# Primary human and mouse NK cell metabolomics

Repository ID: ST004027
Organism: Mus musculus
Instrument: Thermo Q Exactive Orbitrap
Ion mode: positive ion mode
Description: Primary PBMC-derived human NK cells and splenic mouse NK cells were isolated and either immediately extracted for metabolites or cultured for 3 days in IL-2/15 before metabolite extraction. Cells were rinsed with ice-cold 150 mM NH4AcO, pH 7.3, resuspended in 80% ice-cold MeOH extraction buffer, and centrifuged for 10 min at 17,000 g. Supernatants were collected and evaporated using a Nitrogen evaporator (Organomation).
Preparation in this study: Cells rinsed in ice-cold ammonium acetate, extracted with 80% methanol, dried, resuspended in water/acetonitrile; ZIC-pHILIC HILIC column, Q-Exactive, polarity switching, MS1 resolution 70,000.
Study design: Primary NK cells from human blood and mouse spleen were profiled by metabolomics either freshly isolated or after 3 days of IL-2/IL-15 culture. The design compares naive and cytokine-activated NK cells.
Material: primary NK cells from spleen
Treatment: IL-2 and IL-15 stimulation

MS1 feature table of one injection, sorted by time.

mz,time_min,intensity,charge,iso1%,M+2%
166.123,25.90,3.3e3,-,-,-
169.159,25.90,3.1e3,-,-,-
75.100,25.90,2.9e3,-,-,-
79.030,25.94,5.0e3,-,-,-
187.133,25.94,4.5e3,-,-,-
280.169,25.94,4.3e3,-,-,-
225.112,25.94,4.1e3,-,-,-
185.092,25.94,3.6e3,-,-,-
229.180,25.98,3.4e3,-,-,-
251.128,25.98,2.8e3,-,-,-
292.175,26.02,4.2e3,-,-,-
331.174,26.02,3.3e3,-,-,-
344.196,26.06,4.4e3,-,-,-
115.087,26.06,3.0e3,-,-,-
190.144,26.09,5.0e3,-,-,-
240.123,26.09,4.7e3,-,-,-
211.169,26.09,4.6e3,-,-,-
225.148,26.09,4.6e3,-,-,-
89.071,26.09,4.6e3,-,-,-
194.129,26.09,4.5e3,-,-,-
86.061,26.09,4.4e3,-,-,-
229.107,26.09,4.2e3,-,-,-
231.159,26.09,3.7e3,-,-,-
276.217,26.09,3.4e3,-,-,-
164.067,26.09,3.3e3,-,-,-
183.993,26.09,3.2e3,-,-,-
213.131,26.09,2.5e3,-,-,-
276.180,26.13,4.6e3,-,-,-
315.180,26.13,3.5e3,-,-,-
685.202,26.13,3.3e3,-,-,-
209.154,26.17,4.8e3,-,-,-
202.216,26.17,3.9e3,-,-,-
388.342,26.17,3.7e3,-,-,-
271.227,26.17,3.5e3,-,-,-
314.179,26.17,3.3e3,-,-,-
300.180,26.17,3.3e3,-,-,-
680.480,26.17,3.2e3,-,-,-
223.133,26.21,4.7e3,-,-,-
208.133,26.21,3.8e3,-,-,-
135.081,26.21,3.7e3,-,-,-
146.118,26.25,4.6e3,-,-,-
98.097,26.25,3.6e3,-,-,-
72.045,26.25,3.4e3,-,-,-
185.092,26.25,2.8e3,-,-,-
302.196,26.25,2.8e3,-,-,-
286.165,26.33,4.2e3,-,-,-
167.118,26.33,3.5e3,-,-,-
157.122,26.36,4.6e3,-,-,-
177.149,26.40,5.0e3,-,-,-
208.097,26.40,3.3e3,-,-,-
215.102,26.40,3.2e3,-,-,-
344.206,26.40,2.9e3,-,-,-
89.071,26.44,5.2e3,-,-,-
227.175,26.44,5.1e3,-,-,-
166.123,26.44,3.4e3,-,-,-
130.967,26.48,6.2e3,-,-,-
284.149,26.48,4.7e3,-,-,-
142.098,26.48,4.2e3,-,-,-
243.159,26.48,3.7e3,-,-,-
225.196,26.48,3.4e3,-,-,-
232.170,26.52,4.4e3,-,-,-
184.097,26.52,4.4e3,-,-,-
152.047,26.52,3.6e3,-,-,-
206.139,26.52,3.3e3,-,-,-
320.206,26.52,3.3e3,-,-,-
257.211,26.52,3.1e3,-,-,-
240.159,26.56,4.5e3,-,-,-
308.196,26.56,4.5e3,-,-,-
145.986,26.56,4.4e3,-,-,-
156.066,26.56,4.2e3,-,-,-
149.096,26.56,3.8e3,-,-,-
267.159,26.56,3.6e3,-,-,-
302.159,26.56,3.2e3,-,-,-
135.081,26.60,3.7e3,-,-,-
396.168,26.63,4.1e3,-,-,-
380.337,26.63,3.8e3,-,-,-
404.184,26.63,3.7e3,-,-,-
126.091,26.63,3.4e3,-,-,-
438.378,26.67,3.7e3,-,-,-
346.222,26.71,3.6e3,-,-,-
223.169,26.75,4.4e3,-,-,-
135.117,26.75,4.2e3,-,-,-
229.180,26.75,3.7e3,-,-,-
200.164,26.75,3.6e3,-,-,-
299.258,26.75,2.9e3,-,-,-
99.081,26.79,4.7e3,-,-,-
117.091,26.79,4.3e3,-,-,-
232.154,26.79,4.2e3,-,-,-
174.149,26.79,4.2e3,-,-,-
231.159,26.79,4.0e3,-,-,-
75.100,26.79,3.5e3,-,-,-
127.112,26.79,3.0e3,-,-,-
332.185,26.79,3.0e3,-,-,-
331.174,26.82,5.0e3,-,-,-
242.211,26.82,4.2e3,-,-,-
151.123,26.82,3.6e3,-,-,-
158.190,26.86,9.0e3,-,-,-
150.076,26.86,5.2e3,-,-,-
79.030,26.86,3.9e3,-,-,-
137.071,26.86,2.6e3,-,-,-
115.087,26.90,3.8e3,-,-,-
227.091,26.90,3.7e3,-,-,-
150.128,26.90,2.7e3,-,-,-
680.480,26.94,3.9e3,-,-,-
275.175,26.94,3.7e3,-,-,-
314.179,26.94,3.4e3,-,-,-
283.154,26.94,3.3e3,-,-,-
174.185,26.98,5.1e3,-,-,-
140.082,26.98,5.0e3,-,-,-
290.196,26.98,4.8e3,-,-,-
150.121,26.98,3.5e3,-,-,-
284.149,26.98,3.4e3,-,-,-
685.203,26.98,3.2e3,-,-,-
137.132,26.98,2.9e3,-,-,-
211.144,27.02,4.7e3,-,-,-
164.981,27.02,4.1e3,-,-,-
200.164,27.02,4.0e3,-,-,-
468.389,27.02,3.6e3,-,-,-
162.103,27.02,3.4e3,-,-,-
155.126,27.02,3.2e3,-,-,-
243.159,27.02,3.0e3,-,-,-
437.227,27.02,2.9e3,-,-,-
272.258,27.05,3.8e3,-,-,-
222.076,27.05,3.3e3,-,-,-
331.186,27.05,3.2e3,-,-,-
200.201,27.05,2.9e3,-,-,-
225.148,27.13,3.9e3,-,-,-
138.077,27.13,3.7e3,-,-,-
98.097,27.17,4.1e3,-,-,-
308.196,27.17,3.7e3,-,-,-
235.137,27.20,4.7e3,-,-,-
380.337,27.20,3.9e3,-,-,-
422.183,27.20,3.8e3,-,-,-
177.149,27.20,3.8e3,-,-,-
131.118,27.20,3.4e3,-,-,-
251.128,27.20,3.2e3,-,-,-
86.061,27.24,3.8e3,-,-,-
209.158,27.24,3.0e3,-,-,-
167.143,27.28,4.2e3,-,-,-
185.092,27.28,3.5e3,-,-,-
95.086,27.28,3.0e3,-,-,-
173.092,27.28,2.9e3,-,-,-
209.154,27.32,4.1e3,-,-,-
344.196,27.32,3.8e3,-,-,-
150.076,27.32,3.7e3,-,-,-
96.064,27.32,3.5e3,-,-,-
79.030,27.32,3.1e3,-,-,-
152.082,27.36,3.6e3,-,-,-
183.113,27.36,3.4e3,-,-,-
135.117,27.43,3.9e3,-,-,-
315.180,27.43,3.1e3,-,-,-
140.071,27.43,3.0e3,-,-,-
181.014,27.47,4.0e3,-,-,-
297.159,27.51,4.7e3,-,-,-
193.143,27.51,3.4e3,-,-,-
183.078,27.51,3.4e3,-,-,-
82.049,27.51,3.2e3,-,-,-
75.100,27.55,3.5e3,-,-,-
271.154,27.59,4.6e3,-,-,-
238.144,27.59,3.9e3,-,-,-
276.217,27.59,3.7e3,-,-,-
437.228,27.59,3.4e3,-,-,-
314.179,27.59,3.3e3,-,-,-
158.096,27.59,3.0e3,-,-,-
186.185,27.62,4.6e3,-,-,-
452.321,27.62,3.6e3,-,-,-
320.206,27.62,3.3e3,-,-,-
320.170,27.62,3.1e3,-,-,-
225.196,27.62,3.0e3,-,-,-
184.097,27.66,4.1e3,-,-,-
382.200,27.66,3.2e3,-,-,-
223.169,27.70,3.7e3,-,-,-
213.131,27.70,3.5e3,-,-,-
295.150,27.77,4.3e3,-,-,-
138.078,27.77,4.2e3,-,-,-
177.127,27.77,3.4e3,-,-,-
139.018,27.77,2.9e3,-,-,-
138.055,27.85,3.3e3,-,-,-
